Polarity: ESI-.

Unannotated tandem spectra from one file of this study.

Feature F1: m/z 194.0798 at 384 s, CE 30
++++ [> 50 %]: 194.0795
+ [≤ 4 %]: 179.0558

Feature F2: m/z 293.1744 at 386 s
++++ [> 50 %]: 293.1748

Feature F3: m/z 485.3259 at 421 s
++++ [> 50 %]: 485.3267

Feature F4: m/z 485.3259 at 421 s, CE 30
++++ [> 50 %]: 485.3256

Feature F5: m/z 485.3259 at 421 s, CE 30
++++ [> 50 %]: 485.3236

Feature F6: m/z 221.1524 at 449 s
++++ [> 50 %]: 221.1525

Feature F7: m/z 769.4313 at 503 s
++++ [> 50 %]: 769.4326

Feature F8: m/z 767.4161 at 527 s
++++ [> 50 %]: 767.4170

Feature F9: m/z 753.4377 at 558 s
++++ [> 50 %]: 753.4394

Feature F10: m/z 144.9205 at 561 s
++++ [> 50 %]: 144.9206
+ [≤ 4 %]: 142.9261

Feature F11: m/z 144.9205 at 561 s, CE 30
++++ [> 50 %]: 115.9177
++ [4–15 %]: 100.9305

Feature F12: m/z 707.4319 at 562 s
++++ [> 50 %]: 707.4333

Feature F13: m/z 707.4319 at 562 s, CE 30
++++ [> 50 %]: 211.1308

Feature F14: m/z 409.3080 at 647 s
++++ [> 50 %]: 409.3086

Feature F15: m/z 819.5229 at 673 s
++++ [> 50 %]: 819.5256
+ [≤ 4 %]: 816.5227; 817.5232

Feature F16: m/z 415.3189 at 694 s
++++ [> 50 %]: 415.3195

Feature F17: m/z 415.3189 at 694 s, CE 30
++++ [> 50 %]: 415.3178
